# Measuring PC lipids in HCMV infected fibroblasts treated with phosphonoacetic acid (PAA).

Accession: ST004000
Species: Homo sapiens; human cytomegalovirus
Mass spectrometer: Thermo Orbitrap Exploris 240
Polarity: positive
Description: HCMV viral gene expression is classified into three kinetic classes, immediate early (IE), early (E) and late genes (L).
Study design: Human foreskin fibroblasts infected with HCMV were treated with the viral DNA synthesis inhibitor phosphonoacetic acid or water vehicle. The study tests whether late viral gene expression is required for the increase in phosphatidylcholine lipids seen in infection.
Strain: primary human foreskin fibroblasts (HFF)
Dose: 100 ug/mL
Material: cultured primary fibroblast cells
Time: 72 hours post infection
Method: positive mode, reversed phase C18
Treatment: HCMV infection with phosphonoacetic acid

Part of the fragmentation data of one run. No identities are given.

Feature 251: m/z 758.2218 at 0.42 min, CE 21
203.0856	168
239.0948	74
281.0512	107
299.0618	288
355.0699	134
359.0280	134
415.0375	175
429.0886	154
503.1071	80
758.2214	999

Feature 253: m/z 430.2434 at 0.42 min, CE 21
98.9840	739
122.0295	308
151.9975	292
158.9641	999
208.9542	364
360.0277	437
430.2448	378

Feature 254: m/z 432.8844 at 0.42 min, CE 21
71.0466	612
98.9842	999
225.1188	781
250.1769	600
269.1573	583
330.9561	610
342.1552	687

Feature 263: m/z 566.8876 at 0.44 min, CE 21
63.2880	152
69.1959	154
100.3690	145
136.9789	157
139.5393	185
152.5900	147
189.7426	137
203.0855	999
264.4460	161
422.5300	142

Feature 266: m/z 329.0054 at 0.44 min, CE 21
69.0381	934
82.2834	909
102.5718	909
179.8778	944
189.6357	959
257.9600	999

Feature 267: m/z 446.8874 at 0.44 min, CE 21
78.9082	137
149.0237	287
171.0071	140
176.9397	138
203.0857	999
289.9825	150
339.1133	137
384.9754	194
387.7925	148
430.0896	175

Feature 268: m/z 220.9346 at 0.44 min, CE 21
52.9477	167
58.0887	145
79.9327	154
90.9767	339
116.1043	148
147.8508	167
159.8118	148
184.1458	183
203.0850	999
220.9345	273

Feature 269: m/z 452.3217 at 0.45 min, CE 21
60.0808	999
107.0484	812
133.8777	822
203.8229	639
248.7453	786
428.8481	839

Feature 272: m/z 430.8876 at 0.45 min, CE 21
56.0372	205
98.9842	412
137.1079	184
158.9643	350
203.0856	999
208.9532	262
216.9440	216
290.7109	210
320.9186	200
360.2634	214

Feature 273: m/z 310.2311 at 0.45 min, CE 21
95.0252	163
125.1074	190
159.8567	155
203.0858	999
207.1857	459
230.9677	187
310.2308	875

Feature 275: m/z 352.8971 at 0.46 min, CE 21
50.1346	210
58.4825	190
69.3378	197
93.7327	188
105.8185	178
192.9742	249
203.0852	999
205.7212	183
226.6110	213
253.3858	202

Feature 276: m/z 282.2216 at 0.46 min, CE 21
61.0262	174
63.9431	174
67.0440	198
128.1084	214
241.2139	169
282.2216	999

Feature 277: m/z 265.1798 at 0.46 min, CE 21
55.0050	145
265.1792	999

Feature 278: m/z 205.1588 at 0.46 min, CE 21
57.0699	180
62.9004	78
84.9596	129
90.9765	95
116.9816	76
149.0234	333
205.1587	999

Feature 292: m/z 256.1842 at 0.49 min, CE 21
73.9458	16
99.1292	15
142.9511	20
194.0094	142
256.1842	999

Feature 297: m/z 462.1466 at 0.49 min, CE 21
102.8963	777
116.9578	724
235.7501	754
265.9267	999
322.7266	789
409.9092	833

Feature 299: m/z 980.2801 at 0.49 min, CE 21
108.9482	702
162.0186	692
196.8781	667
210.8931	641
236.8296	675
513.2982	645
521.2394	739
757.4520	654
935.4948	793
980.2720	999

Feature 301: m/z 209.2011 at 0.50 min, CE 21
53.8988	18
99.8980	16
149.0234	22
203.0862	101
209.2012	999

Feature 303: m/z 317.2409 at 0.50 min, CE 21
81.9346	142
83.0478	137
102.1278	484
105.1306	151
121.9185	145
164.0457	147
203.0851	999
243.7605	180
288.1964	131
299.1617	174

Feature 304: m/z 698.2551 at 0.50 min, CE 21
221.0846	331
230.8722	167
239.0950	145
281.0511	259
295.1036	183
299.0614	172
329.9100	142
369.1225	200
654.6342	156
698.2561	999

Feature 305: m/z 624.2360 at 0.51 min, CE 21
225.0432	599
295.1028	699
357.4308	383
403.2370	361
589.0524	316
624.2361	999

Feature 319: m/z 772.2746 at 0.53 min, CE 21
142.1494	173
157.9870	168
202.0777	999
203.0837	307
241.0727	194
466.4214	179
479.4129	192
630.7553	191
772.2739	442

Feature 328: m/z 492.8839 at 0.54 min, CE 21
102.1276	999
158.9639	296
199.0192	92
202.0779	560
203.0849	148
272.7177	85
350.1209	95
395.9140	84
488.7674	93
492.8853	121

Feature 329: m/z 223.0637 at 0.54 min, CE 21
51.0599	122
65.0564	118
77.9877	112
92.8661	135
106.0018	134
149.0234	338
161.9598	157
202.0777	693
207.0332	158
223.0634	999

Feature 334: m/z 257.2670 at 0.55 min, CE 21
53.9331	68
92.9847	72
93.9780	75
202.0777	378
203.0838	88
257.2667	999

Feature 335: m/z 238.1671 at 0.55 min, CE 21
54.9449	61
131.0856	139
132.0887	216
202.0774	344
238.1671	999

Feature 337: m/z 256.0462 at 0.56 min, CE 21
70.9729	86
101.0235	78
194.0091	526
202.0777	561
203.0848	117
221.7652	93
223.2278	87
256.0457	999

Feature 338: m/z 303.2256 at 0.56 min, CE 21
63.0673	167
81.9756	160
102.1277	619
123.9624	209
161.9682	183
162.8739	226
202.0773	999

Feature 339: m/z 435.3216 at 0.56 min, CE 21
107.0710	189
145.0476	178
151.1008	212
202.0780	999
323.6795	181
352.7431	201

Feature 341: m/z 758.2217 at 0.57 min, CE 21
203.0851	163
239.0951	92
281.0511	101
299.0619	357
355.0693	148
359.0279	180
415.0354	142
429.0886	155
503.1073	83
758.2216	999

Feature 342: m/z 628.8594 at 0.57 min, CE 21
104.9982	560
158.9641	999
216.2291	515
499.6943	591
556.4820	593

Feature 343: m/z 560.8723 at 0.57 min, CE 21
158.9641	999
247.0752	821
317.0063	913
339.0320	982
370.2127	878
405.7607	875
416.3331	852

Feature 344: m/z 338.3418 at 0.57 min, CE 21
51.0169	103
61.0426	94
79.0874	126
94.9167	107
118.0010	110
203.0855	999
245.7465	92
251.2588	100
329.9278	94
338.3422	919

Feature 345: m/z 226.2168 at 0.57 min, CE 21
90.9766	260
111.8457	125
122.8415	113
154.1592	265
158.9638	283
226.2148	999

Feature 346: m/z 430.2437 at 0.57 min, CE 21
57.0503	118
98.9842	210
158.9642	283
186.9586	130
203.0858	999
205.0228	128
208.9525	139
290.0675	122
360.0275	156
430.2439	195

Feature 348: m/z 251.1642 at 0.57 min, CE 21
251.0470	565
251.0697	175
251.1078	174
251.1638	999
251.1806	140
251.1846	144
251.1999	796

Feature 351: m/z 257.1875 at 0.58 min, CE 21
203.0853	948
217.9443	110
257.1878	999

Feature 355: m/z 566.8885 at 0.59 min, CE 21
82.0709	111
133.9892	112
203.0854	999
339.3653	121
558.0513	112

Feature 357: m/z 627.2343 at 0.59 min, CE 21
83.9440	794
272.8636	932
287.7017	999
567.4682	775

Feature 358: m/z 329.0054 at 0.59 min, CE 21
67.8806	953
97.0691	949
200.0175	897
223.9968	959
225.7786	999

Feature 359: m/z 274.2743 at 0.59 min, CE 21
65.0748	128
68.4450	131
82.6188	117
96.3069	116
109.2561	131
123.6804	114
134.4897	125
151.2431	114
167.9182	120
274.2742	999

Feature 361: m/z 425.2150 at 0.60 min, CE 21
64.9774	210
69.0515	142
104.0010	132
143.9287	140
158.9640	839
288.9218	240
410.4756	167
425.2154	999

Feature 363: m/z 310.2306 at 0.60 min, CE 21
51.0239	114
74.9126	134
125.1071	143
140.8635	137
207.1857	334
292.0621	135
310.2321	999

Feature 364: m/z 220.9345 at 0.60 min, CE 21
64.0424	310
90.9768	999
123.0406	280
161.0964	325
165.0550	390
200.1082	257
220.9344	336

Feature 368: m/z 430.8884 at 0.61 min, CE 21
98.9841	450
121.8870	208
158.9642	999
171.9021	201
208.9529	233
245.2782	225
363.1248	226
397.4749	231
404.3215	259
430.8880	305

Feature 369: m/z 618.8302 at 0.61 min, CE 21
65.3232	857
82.2288	828
105.3492	853
119.1763	857
167.7279	860
196.4906	853
199.3486	954
309.1283	923
454.9341	950
531.7932	999

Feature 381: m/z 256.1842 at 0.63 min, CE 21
87.1078	15
194.0095	105
203.0858	91
256.1842	999

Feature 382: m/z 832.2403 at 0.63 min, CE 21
202.0885	86
221.0845	77
239.0957	119
281.0516	113
299.0623	153
355.0445	87
355.0699	707
359.0290	123
415.0366	98
832.2410	999

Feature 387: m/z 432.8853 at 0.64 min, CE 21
56.4984	634
59.4755	625
68.2666	658
78.3074	807
81.1876	702
94.5024	625
98.9842	999
274.4956	739
288.4374	718
378.9482	774

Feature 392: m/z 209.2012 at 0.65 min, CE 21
65.9351	20
209.2011	999

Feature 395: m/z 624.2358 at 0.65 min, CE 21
203.0850	999
221.0842	175
247.7320	153
295.1043	179
297.1900	117
616.0291	123
624.2363	247

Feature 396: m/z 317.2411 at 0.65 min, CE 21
94.0431	304
102.1278	999
110.0156	300
226.1980	351
299.1623	342

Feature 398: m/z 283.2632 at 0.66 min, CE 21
51.9663	128
87.9153	121
89.0596	178
178.0338	118
203.0855	999
213.9755	120
218.2680	127
283.2635	252

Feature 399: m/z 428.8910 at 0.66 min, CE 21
67.9042	130
149.0442	145
203.0855	999
204.1275	139
341.0165	233
359.0296	330
364.3524	127

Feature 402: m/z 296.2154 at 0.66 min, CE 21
90.9767	91
91.0564	51
125.1074	239
149.0595	54
203.0851	337
207.1852	420
296.2152	999

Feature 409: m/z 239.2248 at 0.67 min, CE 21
77.8949	622
102.1276	999
133.0856	812
214.2399	739

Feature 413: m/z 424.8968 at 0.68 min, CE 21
95.1336	147
107.0317	148
158.9641	780
180.7896	141
203.0852	999
238.0697	144
270.7396	161
288.9218	247
424.8960	383

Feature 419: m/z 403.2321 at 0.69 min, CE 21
52.8932	999
54.0072	899
57.9849	945
86.9019	944
160.8060	809
281.1360	965
311.2534	848
341.8379	831

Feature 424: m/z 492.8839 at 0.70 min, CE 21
102.1276	999
117.0053	71
158.9639	231
172.9281	78
289.8519	72
381.6684	72
387.8969	78
449.2296	86
492.8825	101

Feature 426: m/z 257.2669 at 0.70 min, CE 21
52.0273	94
104.1037	104
146.1827	87
257.2668	999

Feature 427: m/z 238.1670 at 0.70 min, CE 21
68.9965	62
69.0847	65
105.8494	74
129.9656	61
131.0857	139
132.0890	206
203.0852	311
238.1668	999

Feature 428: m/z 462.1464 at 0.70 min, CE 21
57.9327	811
58.9927	899
194.0486	999
230.8434	922

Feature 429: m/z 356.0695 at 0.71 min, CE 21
90.9770	173
97.9387	142
158.9640	196
203.0859	999
220.9350	242
242.9868	194
356.0695	682

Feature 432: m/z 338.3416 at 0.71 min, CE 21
174.0258	117
211.9234	129
338.3415	999

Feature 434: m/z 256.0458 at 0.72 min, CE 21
71.0894	60
164.1579	63
175.7862	63
194.0094	620
256.0457	999

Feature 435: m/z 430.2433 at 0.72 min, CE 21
69.0187	190
87.8821	208
98.9843	279
158.9642	604
203.0849	999

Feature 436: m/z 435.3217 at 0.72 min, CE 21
50.9041	863
162.1514	802
178.0685	876
272.7045	820
277.2730	780
277.9098	999
291.6857	980
316.6561	770
324.9810	786

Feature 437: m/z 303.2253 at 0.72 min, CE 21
58.0107	266
63.9473	265
100.1176	261
102.1277	999
165.8631	249
187.8675	242

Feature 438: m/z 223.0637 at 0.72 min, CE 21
52.9627	150
142.8318	134
148.8674	154
149.0233	209
202.0491	139
223.0637	999

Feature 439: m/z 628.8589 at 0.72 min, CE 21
74.0053	158
81.0980	164
96.9439	170
203.0854	999
242.0329	172
264.0228	157
331.1376	171
492.8811	199
537.2692	195

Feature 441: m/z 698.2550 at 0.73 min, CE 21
203.0861	999
221.0845	325
225.0431	269
239.0949	262
295.1033	386
299.0608	188
307.0605	174
369.1244	331
621.1023	179
698.2539	800

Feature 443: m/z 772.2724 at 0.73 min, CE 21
165.1399	156
203.0851	999
274.9539	186
320.3969	167
332.1594	161
445.2597	211
466.4642	174
638.8123	194
691.1584	190
772.2745	280

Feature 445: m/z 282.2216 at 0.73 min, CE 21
80.0145	147
90.9766	166
108.0904	163
129.1723	166
162.0077	133
187.1305	165
202.0777	999
203.0854	228
253.9435	138
282.2220	902

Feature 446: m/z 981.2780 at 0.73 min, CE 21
111.1032	163
111.8767	202
122.0786	179
202.0777	999
203.0835	299
337.9083	179
398.8052	173
480.9211	174
631.3170	188
824.9233	174

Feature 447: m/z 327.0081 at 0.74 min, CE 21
61.0897	126
94.9428	143
121.1393	172
133.8665	134
163.8832	150
202.0777	999
203.0840	154
207.1210	141

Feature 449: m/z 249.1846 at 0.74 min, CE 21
53.9481	140
128.8445	170
146.8503	157
169.8305	165
202.0777	816
203.0827	153
213.8253	155
231.1744	244
249.1842	999

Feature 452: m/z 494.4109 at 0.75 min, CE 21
77.9100	150
179.0461	131
188.1138	126
202.0776	999

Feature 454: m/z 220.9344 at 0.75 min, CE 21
50.0365	149
62.0916	155
90.9767	663
202.0777	999
220.9350	191

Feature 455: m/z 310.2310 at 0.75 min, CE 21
125.1073	238
160.0781	188
202.0782	999
207.1854	341
214.8879	161
310.2308	861

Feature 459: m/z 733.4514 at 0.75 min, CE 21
113.0157	188
118.8988	186
139.9745	195
140.8950	215
166.7972	200
202.0778	999
252.9878	206
354.2730	223

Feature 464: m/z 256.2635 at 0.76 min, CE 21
52.9093	14
141.8348	13
142.0562	15
160.1240	14
194.0092	142
202.0775	87
256.2634	999

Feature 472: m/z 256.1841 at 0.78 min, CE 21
125.1077	16
187.0889	15
194.0092	138
197.0785	15
203.0851	136
204.9906	16
256.1842	999

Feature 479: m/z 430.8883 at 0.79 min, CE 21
54.0463	241
70.0577	226
98.9842	683
158.9640	999
177.7879	231
184.0011	225
201.0716	266
361.0266	320
430.8878	316

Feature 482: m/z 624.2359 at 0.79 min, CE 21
68.0721	267
92.0219	245
146.8894	246
221.0850	523
225.0434	425
239.0950	543
295.1041	589
369.1222	568
607.2134	293
624.2345	999

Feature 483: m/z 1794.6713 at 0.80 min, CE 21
218.0259	927
266.5526	835
286.7919	773
565.4960	999
729.3712	842
825.0801	934
998.8386	885
1453.6686	843
1576.5710	905

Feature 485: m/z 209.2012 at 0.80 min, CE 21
58.9752	26
131.1280	23
149.0234	34
204.0289	23
209.2011	999

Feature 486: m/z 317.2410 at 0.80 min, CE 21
57.0364	572
59.0591	501
62.9805	531
102.1277	999
167.1595	579
263.7624	566
299.1633	734

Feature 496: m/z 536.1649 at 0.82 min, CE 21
203.0851	999
299.0620	279
476.8269	141
496.3446	169
536.1649	398

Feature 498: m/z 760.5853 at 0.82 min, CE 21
149.0452	331
203.0855	999
221.0851	449
281.0519	391
299.0616	907
301.0598	505
360.0288	318
417.0338	367
505.1043	362
760.5875	370

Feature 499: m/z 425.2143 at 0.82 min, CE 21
68.9524	141
93.9045	127
96.0065	170
104.8948	150
158.9639	836
425.2143	999

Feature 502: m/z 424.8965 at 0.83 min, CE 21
99.0937	174
158.9642	603
166.8216	151
203.0854	999
230.8573	165
249.1676	168
424.8957	248

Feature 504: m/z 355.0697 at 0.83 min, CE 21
50.9565	82
73.0468	225
92.9448	80
118.1187	74
203.0851	366
279.6925	109
280.8880	79
285.0098	211
285.0284	87
355.0699	999

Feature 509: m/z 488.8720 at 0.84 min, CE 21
57.8320	683
58.4986	840
67.3651	999
139.9831	826
142.5969	796
149.1909	710
313.0683	715

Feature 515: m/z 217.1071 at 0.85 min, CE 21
55.9786	48
68.0364	50
113.9023	52
128.8834	56
155.0704	113
173.0809	167
217.1062	999

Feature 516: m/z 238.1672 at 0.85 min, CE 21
65.9984	58
102.8893	61
131.0855	144
132.0890	185
150.0052	65
194.0284	58
203.0852	358
238.1672	999

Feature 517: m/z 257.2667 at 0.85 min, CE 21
81.9271	88
112.9790	79
203.0854	458
238.7370	84
257.2669	999

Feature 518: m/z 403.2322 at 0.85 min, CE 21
86.9948	999
105.1205	914
290.3266	947
296.2232	996

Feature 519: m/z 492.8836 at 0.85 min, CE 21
58.9813	82
102.1276	999
158.9642	195
179.9244	93
243.0788	82
452.4132	83
492.8863	191

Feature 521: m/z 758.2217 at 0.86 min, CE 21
149.0451	59
239.0951	60
281.0517	108
299.0619	289
355.0705	129
359.0279	141
415.0363	135
429.0891	146
503.1074	118
758.2215	999

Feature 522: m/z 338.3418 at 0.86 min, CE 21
101.0059	95
203.0852	682
256.2631	137
309.8464	109
338.3417	999
